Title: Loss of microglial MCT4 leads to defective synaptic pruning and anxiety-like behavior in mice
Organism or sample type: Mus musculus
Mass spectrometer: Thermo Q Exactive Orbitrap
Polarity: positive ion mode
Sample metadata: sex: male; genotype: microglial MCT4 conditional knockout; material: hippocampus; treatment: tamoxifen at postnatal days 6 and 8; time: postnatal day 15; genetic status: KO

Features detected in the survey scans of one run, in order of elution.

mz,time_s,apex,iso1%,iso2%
113.007,2,3.0e4,-,-
288.891,2,3.6e4,-,-
90.009,3,1.6e5,-,-
136.953,3,3.9e4,-,-
97.029,3,3.7e4,-,-
131.969,3,3.2e4,-,-
371.036,3,4.1e4,-,-
172.997,3,3.3e4,-,-
112.956,4,2.7e4,-,-
141.964,4,3.8e4,-,-
137.000,4,3.2e4,-,-
110.026,4,2.8e4,-,-
182.996,4,2.7e4,-,-
100.033,5,1.7e5,-,-
211.968,5,2.8e4,-,-
98.995,5,2.9e4,-,-
154.985,5,7.3e4,-,-
444.807,5,3.8e4,-,-
290.913,5,3.7e4,-,-
318.887,5,2.8e4,-,-
158.992,5,2.4e4,-,-
131.979,6,3.1e4,-,-
209.154,6,2.8e4,-,-
174.999,6,3.0e4,-,-
125.082,6,2.9e4,-,-
143.963,6,2.6e4,-,-
88.525,7,3.3e4,-,-
79.498,7,4.0e4,-,-
102.030,7,6.6e4,-,-
214.917,7,3.6e4,-,-
234.928,7,3.3e4,-,-
73.532,7,3.1e4,-,-
150.996,7,2.7e4,-,-
227.164,7,2.6e4,-,-
125.003,7,2.5e4,-,-
80.948,7,2.5e4,-,-
160.965,7,2.4e4,-,-
184.990,8,4.5e4,-,-
350.893,8,3.6e4,-,-
187.964,8,3.2e4,-,-
115.968,8,3.4e4,-,-
124.059,8,2.9e4,-,-
90.009,9,1.6e5,-,-
275.938,9,3.5e4,-,-
168.010,9,3.2e4,-,-
302.897,9,3.2e4,-,-
172.997,9,3.1e4,-,-
136.076,9,3.1e4,-,-
110.017,9,8.9e4,-,-
246.862,9,4.0e4,-,-
245.945,9,3.9e4,-,-
138.991,9,3.8e4,-,-
227.011,9,3.2e4,-,-
99.959,9,2.9e4,-,-
131.969,9,2.4e4,-,-
113.007,10,3.5e4,-,-
209.154,10,2.9e4,-,-
144.066,10,2.9e4,-,-
83.063,10,7.7e4,-,-
89.504,10,3.8e4,-,-
300.921,10,3.4e4,-,-
111.538,10,3.4e4,-,-
315.880,10,2.5e4,-,-
110.024,11,1.1e5,-,-
113.968,11,9.7e4,-,-
131.979,11,3.3e4,-,-
138.055,11,2.7e4,-,-
187.133,11,3.1e4,-,-
290.913,11,2.9e4,-,-
126.028,11,2.7e4,-,-
187.960,11,3.0e4,-,-
87.092,11,2.9e4,-,-
87.055,11,2.5e4,-,-
111.023,12,5.5e4,-,-
174.999,12,5.4e4,-,-
182.962,12,3.8e4,-,-
388.844,12,3.8e4,-,-
141.965,12,3.7e4,-,-
211.169,12,3.3e4,-,-
100.024,12,2.8e4,-,-
98.995,12,2.8e4,-,-
195.122,13,2.9e4,-,-
90.008,14,1.4e5,-,-
154.984,14,1.2e5,-,-
119.001,14,3.9e4,-,-
227.164,14,3.6e4,-,-
234.928,14,3.5e4,-,-
98.961,14,3.0e4,-,-
269.211,14,2.3e4,-,-
110.016,14,1.1e5,-,-
173.030,14,3.8e4,-,-
111.081,14,3.6e4,-,-
272.919,14,3.5e4,-,-
125.973,14,3.3e4,-,-
112.956,14,3.2e4,-,-
110.025,14,5.3e4,-,-
182.996,14,4.1e4,-,-
151.938,14,3.9e4,-,-
315.880,14,3.6e4,-,-
151.112,14,3.3e4,-,-
354.875,14,3.1e4,-,-
124.087,14,2.8e4,-,-
94.521,14,2.6e4,-,-
183.982,15,4.3e4,-,-
356.909,15,4.2e4,-,-
143.981,15,3.6e4,-,-
131.082,15,3.4e4,-,-
353.834,15,2.9e4,-,-
155.071,15,4.5e4,-,-
137.000,15,3.6e4,-,-
227.128,15,3.4e4,-,-
170.981,15,2.7e4,-,-
273.955,15,4.5e4,-,-
158.013,15,4.0e4,-,-
143.011,15,3.7e4,-,-
339.860,15,3.4e4,-,-
189.980,15,3.2e4,-,-
199.001,15,3.2e4,-,-
150.996,15,2.9e4,-,-
90.009,16,1.4e5,-,-
154.997,16,1.1e5,-,-
226.016,16,3.7e4,-,-
350.893,16,3.5e4,-,-
181.015,16,3.5e4,-,-
128.971,16,3.5e4,-,-
153.033,16,3.1e4,-,-
173.079,16,3.1e4,-,-
162.034,16,3.0e4,-,-
187.964,16,3.0e4,-,-
132.066,16,3.9e4,-,-
211.968,16,3.5e4,-,-
245.945,16,3.4e4,-,-
275.938,16,3.4e4,-,-
197.154,16,3.2e4,-,-
209.154,16,3.2e4,-,-
227.011,16,3.1e4,-,-
110.017,16,9.0e4,-,-
136.076,16,3.0e4,-,-
199.133,17,4.6e4,-,-
113.036,17,4.2e4,-,-
269.247,17,2.7e4,-,-
142.991,17,2.5e4,-,-
94.547,17,2.5e4,-,-
125.964,17,3.7e4,-,-
88.503,17,2.8e4,-,-
77.001,18,3.4e4,-,-
110.016,18,1.1e5,-,-
154.984,18,9.8e4,-,-
122.019,18,3.3e4,-,-
214.918,18,3.0e4,-,-
193.974,19,2.6e5,-,-
315.942,19,4.6e4,-,-
211.132,19,4.2e4,-,-
444.808,19,3.2e4,-,-
136.112,19,3.1e4,-,-
193.122,19,2.8e4,-,-
151.076,19,2.4e4,-,-
179.991,19,3.4e4,-,-
135.117,19,2.5e4,-,-
225.915,20,3.0e4,-,-
144.066,20,3.0e4,-,-
155.000,20,3.2e4,-,-
173.030,21,3.8e4,-,-
181.015,21,3.2e4,-,-
302.897,21,3.2e4,-,-
145.990,21,2.6e4,-,-
119.001,21,2.4e4,-,-
142.978,21,3.7e4,-,-
125.972,22,2.9e4,-,-
98.961,22,2.9e4,-,-
307.083,22,4.3e4,-,-
214.918,22,3.4e4,-,-
172.997,22,2.9e4,-,-
359.819,22,2.8e4,-,-
118.050,22,2.3e4,-,-
112.956,22,3.5e4,-,-
274.901,22,3.2e4,-,-
131.082,22,3.1e4,-,-
168.010,22,2.8e4,-,-
211.968,23,3.7e4,-,-
69.070,23,2.7e4,-,-
111.055,23,2.7e4,-,-
122.097,23,3.9e4,-,-
98.060,23,3.2e4,-,-
113.007,23,2.8e4,-,-
100.024,23,2.9e4,-,-
131.969,24,2.9e4,-,-
109.065,24,3.7e4,-,-
119.001,24,2.8e4,-,-
103.956,24,2.8e4,-,-
154.984,24,1.2e5,-,-
110.016,24,1.1e5,-,-
182.977,24,1.0e5,-,-
329.918,24,5.3e4,-,-
323.888,24,4.4e4,-,-
158.013,24,3.8e4,-,-
72.045,24,3.8e4,-,-
171.138,24,3.4e4,-,-
356.909,24,3.3e4,-,-
170.981,24,2.9e4,-,-
